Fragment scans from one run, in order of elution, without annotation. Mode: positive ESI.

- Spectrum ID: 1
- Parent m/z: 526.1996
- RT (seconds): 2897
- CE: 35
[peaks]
285.3096:49
482.9891:100
507.3063:100
$$$$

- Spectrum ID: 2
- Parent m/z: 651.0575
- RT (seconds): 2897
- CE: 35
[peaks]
271.0219:100
433.0523:6
475.1166:3
519.0254:58
564.9542:5
$$$$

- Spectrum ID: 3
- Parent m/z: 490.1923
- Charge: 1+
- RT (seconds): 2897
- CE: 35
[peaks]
314.3873:68
459.4398:39
471.6997:90
472.4722:100
$$$$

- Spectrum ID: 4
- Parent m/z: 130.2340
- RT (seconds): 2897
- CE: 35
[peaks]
83.8889:100
101.9792:2
$$$$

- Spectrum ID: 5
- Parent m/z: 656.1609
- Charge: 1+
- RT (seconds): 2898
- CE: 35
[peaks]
271.1315:37
272.0310:64
273.1086:100
274.1863:40
275.0930:7
276.1124:12
310.1183:15
311.0977:10
315.2408:8
385.1945:7
435.4808:20
437.0552:11
462.0760:12
521.0810:23
522.0698:68
523.2270:44
524.1246:68
620.2669:8
$$$$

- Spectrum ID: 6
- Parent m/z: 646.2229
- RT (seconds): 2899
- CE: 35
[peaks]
316.1694:46
397.4808:19
398.4760:23
574.3251:30
628.2532:100
629.2998:23
$$$$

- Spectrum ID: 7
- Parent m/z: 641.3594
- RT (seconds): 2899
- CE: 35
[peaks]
242.2516:100
$$$$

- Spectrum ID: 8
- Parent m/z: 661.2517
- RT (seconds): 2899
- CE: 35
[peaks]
315.0707:26
485.2849:15
601.3409:15
615.1714:24
617.4905:27
619.1227:12
628.5110:17
629.3173:12
642.5998:100
643.5080:10
647.5483:8
$$$$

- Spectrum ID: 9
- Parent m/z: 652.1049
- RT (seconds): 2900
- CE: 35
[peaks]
271.0466:100
272.1231:51
433.0331:4
434.0815:4
476.1151:3
519.1492:44
520.0668:51
565.1157:5
566.0843:4
$$$$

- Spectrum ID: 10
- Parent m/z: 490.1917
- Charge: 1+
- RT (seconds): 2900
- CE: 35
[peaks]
383.3421:100
460.9619:31
$$$$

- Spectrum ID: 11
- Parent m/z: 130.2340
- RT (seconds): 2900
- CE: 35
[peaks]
83.8660:100
101.9869:2
$$$$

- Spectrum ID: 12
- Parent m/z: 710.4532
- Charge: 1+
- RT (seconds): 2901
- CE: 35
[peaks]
322.4565:15
630.7131:30
665.5983:34
693.2682:100
$$$$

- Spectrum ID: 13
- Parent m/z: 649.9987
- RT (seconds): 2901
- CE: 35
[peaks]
615.6977:100
628.1813:46
$$$$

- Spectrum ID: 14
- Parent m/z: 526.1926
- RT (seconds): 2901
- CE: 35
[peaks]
227.2502:100
$$$$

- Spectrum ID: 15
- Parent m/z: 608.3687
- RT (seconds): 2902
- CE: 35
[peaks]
191.0369:14
234.9946:22
278.9371:12
310.9368:2
323.1382:6
366.9482:9
410.9117:9
454.9763:7
530.8405:2
572.9974:100
$$$$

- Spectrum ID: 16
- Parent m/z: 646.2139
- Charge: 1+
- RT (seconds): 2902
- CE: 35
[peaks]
618.2372:100
628.1412:91
$$$$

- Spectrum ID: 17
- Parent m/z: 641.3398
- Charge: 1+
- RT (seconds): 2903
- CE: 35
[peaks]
378.2185:71
613.3331:100
$$$$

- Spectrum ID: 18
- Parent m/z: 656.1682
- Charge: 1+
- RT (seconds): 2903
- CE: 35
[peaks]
271.1714:76
272.1112:93
273.0250:75
274.1591:54
275.3044:13
309.8802:12
368.0953:9
434.2274:7
436.0060:6
476.2202:7
522.1160:52
523.8785:100
524.7040:7
568.1544:11
570.3082:6
574.5560:25
599.2137:9
638.5577:6
$$$$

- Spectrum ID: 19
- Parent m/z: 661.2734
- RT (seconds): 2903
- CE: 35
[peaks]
354.7181:7
448.5461:11
463.3771:9
575.2659:15
589.3982:40
599.1488:19
629.3769:100
642.3924:7
643.3776:24
$$$$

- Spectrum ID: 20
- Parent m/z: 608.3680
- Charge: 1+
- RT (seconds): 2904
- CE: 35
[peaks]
189.0124:2
190.9532:19
235.0153:22
279.1029:11
322.3787:2
323.0224:6
364.9064:4
367.1018:13
398.9488:2
411.0150:9
441.2965:2
455.0001:6
487.2619:2
572.9760:100
$$$$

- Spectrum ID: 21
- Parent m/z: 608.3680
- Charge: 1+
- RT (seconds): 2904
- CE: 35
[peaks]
190.8941:9
192.0895:5
234.8561:13
235.9446:14
278.9088:11
279.8671:8
322.8438:5
323.9542:5
367.2565:7
368.0970:6
399.8689:2
411.1448:4
412.0815:5
455.1110:3
456.0046:3
573.2737:19
574.1234:100
$$$$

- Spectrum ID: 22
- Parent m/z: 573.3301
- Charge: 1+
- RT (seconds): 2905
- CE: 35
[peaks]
191.0839:23
235.0953:32
269.1727:17
279.2489:14
367.0567:65
409.2162:10
531.1948:25
542.2969:38
555.5017:100
556.1497:12
$$$$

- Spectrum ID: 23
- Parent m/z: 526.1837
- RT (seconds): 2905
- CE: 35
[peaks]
351.3923:21
389.7429:100
408.1711:29
507.9961:25
$$$$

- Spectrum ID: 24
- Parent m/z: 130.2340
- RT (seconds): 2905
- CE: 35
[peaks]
83.9385:100
101.9248:2
$$$$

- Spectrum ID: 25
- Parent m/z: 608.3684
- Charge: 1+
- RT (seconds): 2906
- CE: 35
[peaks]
191.0372:20
234.9595:21
279.0002:15
322.8791:9
365.1449:3
367.1011:10
410.9730:7
455.0317:5
530.8913:3
572.3846:10
573.1538:100
$$$$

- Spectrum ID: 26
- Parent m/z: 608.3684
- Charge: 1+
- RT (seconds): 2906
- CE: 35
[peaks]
234.9965:7
236.0839:24
277.0598:3
278.9127:3
279.7845:5
321.8909:2
323.2205:27
324.1939:3
367.9484:3
410.8716:4
412.4005:3
456.0209:13
532.1630:3
573.3126:12
574.1021:100
$$$$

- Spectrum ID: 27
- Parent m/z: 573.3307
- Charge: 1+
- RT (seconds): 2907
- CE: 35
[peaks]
191.0072:100
203.1015:25
234.9064:62
278.7952:14
311.0570:21
318.2443:12
367.2095:21
440.8067:19
545.5580:20
558.1694:21
$$$$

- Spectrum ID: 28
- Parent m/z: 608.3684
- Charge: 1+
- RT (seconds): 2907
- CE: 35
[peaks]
191.0154:8
192.1094:4
193.0919:5
235.0633:6
236.0089:5
237.0640:6
278.9800:5
280.1822:3
280.9322:4
325.0554:4
367.0013:3
368.1271:4
369.1000:6
412.3242:3
413.1228:3
455.0431:3
457.0042:4
574.9872:100
$$$$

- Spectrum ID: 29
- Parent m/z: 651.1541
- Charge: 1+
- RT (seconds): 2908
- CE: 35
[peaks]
271.0240:100
433.1269:6
475.1190:4
519.0392:59
565.1232:6
$$$$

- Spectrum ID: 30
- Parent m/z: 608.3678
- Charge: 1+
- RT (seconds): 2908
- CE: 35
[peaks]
191.0581:14
191.9551:9
234.8377:11
235.9920:9
278.9052:9
279.9720:5
322.8770:3
324.0707:7
366.4077:2
367.2230:4
368.0944:6
410.2189:3
411.1944:2
411.9804:5
456.0475:2
488.0474:2
531.7836:2
573.9584:100
$$$$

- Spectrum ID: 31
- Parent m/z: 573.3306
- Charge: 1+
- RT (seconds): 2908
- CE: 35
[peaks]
188.8560:17
191.1173:100
233.1062:7
235.1966:24
263.2455:11
267.1717:10
278.8548:25
365.2217:8
367.0314:19
404.9868:7
409.2046:7
411.2987:12
487.2407:7
525.2783:9
528.9177:6
530.2624:11
545.4499:14
555.4174:26
$$$$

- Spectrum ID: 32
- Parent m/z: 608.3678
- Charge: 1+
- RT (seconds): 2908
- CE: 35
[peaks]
190.9801:10
192.0397:9
193.0584:6
236.1410:3
237.0728:10
278.9509:4
280.0475:4
281.0106:7
323.2795:3
366.9451:5
368.0502:4
369.1204:13
411.6514:3
412.8700:4
430.2975:3
456.8363:5
574.5157:13
575.1823:100
$$$$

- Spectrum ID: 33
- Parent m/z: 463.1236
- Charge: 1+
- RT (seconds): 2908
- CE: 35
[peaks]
301.0919:100
$$$$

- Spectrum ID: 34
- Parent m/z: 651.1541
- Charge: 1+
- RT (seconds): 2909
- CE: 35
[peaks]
271.1639:100
433.1027:6
475.0413:3
519.0896:61
565.0886:6
$$$$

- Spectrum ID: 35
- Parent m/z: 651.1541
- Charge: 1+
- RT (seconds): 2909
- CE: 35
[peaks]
271.1331:100
272.1967:69
433.1067:4
434.1188:5
475.0211:2
476.1600:4
519.1526:33
520.1241:71
565.0721:3
566.1638:8
$$$$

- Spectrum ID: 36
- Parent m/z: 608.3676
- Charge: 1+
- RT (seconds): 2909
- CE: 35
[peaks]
191.1519:5
192.0781:5
192.8332:5
234.8744:9
237.0365:9
278.9955:6
279.8500:6
280.8489:8
322.7773:6
323.9525:3
325.1008:7
369.0761:8
413.1442:5
455.0734:4
456.0946:4
457.0103:4
532.8066:3
574.9416:100
$$$$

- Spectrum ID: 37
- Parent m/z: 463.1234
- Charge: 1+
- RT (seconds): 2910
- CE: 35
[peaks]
301.1619:100
$$$$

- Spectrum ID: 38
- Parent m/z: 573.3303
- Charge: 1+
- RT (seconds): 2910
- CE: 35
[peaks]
188.9704:41
189.8611:15
191.0923:100
234.9430:86
321.9110:58
324.2612:17
367.0641:77
530.6049:53
531.4406:26
539.4349:15
546.2363:40
556.2286:39
557.4150:14
560.5202:50
$$$$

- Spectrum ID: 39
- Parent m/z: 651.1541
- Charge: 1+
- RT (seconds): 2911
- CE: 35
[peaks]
271.0909:100
272.0862:90
404.1722:2
433.0453:4
434.1055:7
476.1666:6
519.2847:31
520.1968:78
566.0966:9
$$$$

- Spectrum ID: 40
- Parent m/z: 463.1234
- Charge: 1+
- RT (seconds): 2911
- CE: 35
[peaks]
301.0731:100
$$$$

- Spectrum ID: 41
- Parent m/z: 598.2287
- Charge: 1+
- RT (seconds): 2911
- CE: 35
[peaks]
252.2807:29
269.9648:11
272.8891:6
288.2141:26
351.0372:4
408.4269:10
416.3067:78
434.2095:100
452.1300:77
455.3931:23
540.5374:43
554.2812:49
580.2003:11
$$$$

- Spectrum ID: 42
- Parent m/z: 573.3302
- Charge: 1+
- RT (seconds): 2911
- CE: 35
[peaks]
191.1541:49
192.1190:71
218.7781:43
233.7409:44
235.1943:100
265.2088:20
278.9345:15
314.0745:20
323.1528:29
409.9372:29
412.0179:60
500.3082:58
529.4019:50
556.6274:29
$$$$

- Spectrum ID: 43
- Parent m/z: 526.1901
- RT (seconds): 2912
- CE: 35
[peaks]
211.2607:14
317.1699:29
401.8749:19
408.2294:27
412.0067:20
442.2695:21
450.7675:31
464.3655:13
467.3049:9
476.1151:15
483.1967:100
498.5064:9
508.4461:73
$$$$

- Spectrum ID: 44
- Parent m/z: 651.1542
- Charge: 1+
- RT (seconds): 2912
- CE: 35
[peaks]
271.0743:100
272.1198:68
433.0084:4
434.1562:5
475.1298:2
476.2333:3
519.1472:34
520.1293:63
565.1003:2
566.1543:8
$$$$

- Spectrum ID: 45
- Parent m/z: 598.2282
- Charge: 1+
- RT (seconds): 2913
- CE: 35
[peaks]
179.8591:4
211.0674:2
252.1299:28
254.8446:3
270.1203:27
408.3228:5
416.3008:43
418.1761:2
433.6874:5
434.3043:100
452.1108:46
453.0266:5
455.3045:14
554.4325:8
580.6559:9
$$$$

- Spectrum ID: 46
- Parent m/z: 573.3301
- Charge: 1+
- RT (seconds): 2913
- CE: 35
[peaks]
191.0705:100
191.9965:52
236.1424:40
246.2245:9
262.1360:13
367.0231:22
368.1375:16
376.2029:12
409.6511:15
412.0621:9
458.5299:21
529.2605:42
$$$$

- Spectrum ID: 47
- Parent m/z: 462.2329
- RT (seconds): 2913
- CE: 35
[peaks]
170.1336:15
189.1409:15
261.3256:27
297.1216:9
312.2031:11
317.2691:22
418.3322:21
426.5056:16
432.5274:18
433.1860:100
444.1259:15
447.2135:37
$$$$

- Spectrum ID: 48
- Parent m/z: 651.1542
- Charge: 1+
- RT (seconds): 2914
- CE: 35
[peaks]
271.1307:100
272.0854:64
273.0402:58
405.1359:3
434.0826:3
435.1911:7
476.1335:3
477.2162:5
503.0403:2
519.1899:15
520.3184:29
521.0917:94
565.9554:2
567.1215:9
635.0091:2
$$$$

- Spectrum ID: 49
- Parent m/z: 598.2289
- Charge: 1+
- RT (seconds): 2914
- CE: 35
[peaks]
252.1162:13
253.1809:8
270.1017:14
271.1948:8
409.2272:2
416.1934:12
417.2261:28
434.1696:40
435.2228:100
452.2325:8
453.3145:18
456.2192:5
555.3506:7
$$$$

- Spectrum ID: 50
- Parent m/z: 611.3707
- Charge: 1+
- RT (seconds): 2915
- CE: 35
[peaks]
191.0324:4
191.9671:5
192.9695:7
235.1674:5
236.1838:4
237.0719:8
280.8442:7
281.8574:3
287.1720:9
325.2360:5
368.0062:4
369.1528:4
370.1007:6
412.0193:4
414.0930:4
456.0177:3
575.2212:10
576.0170:100
$$$$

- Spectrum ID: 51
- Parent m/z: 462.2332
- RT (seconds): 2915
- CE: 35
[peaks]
246.8427:15
403.2141:26
408.3045:19
444.0503:100
$$$$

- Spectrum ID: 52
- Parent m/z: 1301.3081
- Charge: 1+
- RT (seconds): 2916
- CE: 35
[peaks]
519.3764:58
650.3151:56
651.3151:100
782.8986:54
1137.2019:61
1257.7266:67
1284.4500:37
$$$$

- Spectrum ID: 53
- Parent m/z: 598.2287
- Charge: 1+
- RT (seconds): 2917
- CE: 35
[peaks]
252.0719:17
253.1616:14
270.0810:12
271.0851:8
409.3383:3
416.2747:17
417.2753:31
434.2961:47
435.2042:100
452.3152:9
453.2376:18
456.3194:7
537.2651:2
555.3540:8
581.5065:2
$$$$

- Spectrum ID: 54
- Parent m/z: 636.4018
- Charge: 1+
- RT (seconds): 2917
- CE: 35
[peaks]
190.9812:46
233.2011:14
234.1261:9
234.9952:33
279.0382:25
323.2623:10
341.2406:7
367.2064:26
371.1797:7
381.1210:14
411.1613:21
425.1028:11
455.1195:11
474.0688:16
474.6979:10
572.8395:100
573.5652:13
618.6260:10
$$$$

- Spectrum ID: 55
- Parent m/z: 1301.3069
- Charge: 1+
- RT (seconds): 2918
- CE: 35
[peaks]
831.3766:100
1125.1722:56
1139.4294:35
$$$$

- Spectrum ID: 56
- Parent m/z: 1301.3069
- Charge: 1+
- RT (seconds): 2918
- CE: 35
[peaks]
459.1749:100
876.7588:57
$$$$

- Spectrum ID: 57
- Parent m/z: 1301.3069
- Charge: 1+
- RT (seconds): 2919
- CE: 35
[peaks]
1271.7970:100
$$$$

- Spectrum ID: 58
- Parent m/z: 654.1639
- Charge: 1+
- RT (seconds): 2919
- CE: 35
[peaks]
271.0488:76
272.0688:98
273.1195:63
274.1277:38
434.1136:3
435.1570:6
436.2115:6
478.1866:5
519.0787:8
520.1307:26
521.1260:46
522.1867:100
567.1435:3
568.1125:11
610.1562:2
636.1649:2
$$$$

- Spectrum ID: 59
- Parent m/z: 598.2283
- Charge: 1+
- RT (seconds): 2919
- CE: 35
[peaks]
252.1960:83
269.2497:79
270.1857:63
349.1676:28
416.3953:33
435.1127:35
444.3591:37
452.2606:41
526.9067:100
537.7609:44
539.2113:28
553.3615:53
581.2115:77
582.5107:70
$$$$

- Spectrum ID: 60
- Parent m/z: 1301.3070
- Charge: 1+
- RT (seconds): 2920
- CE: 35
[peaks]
1125.7399:100
1140.6282:91
$$$$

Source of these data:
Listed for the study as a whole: Petroselinum crispum, blank sample
Acquired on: LTQ-FT (Thermo Fisher Scientific)
Sample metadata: tissue: shoot; cultivar: Paramount; organism: Petroselinum crispum
Title: LC-MS analysis of parsley
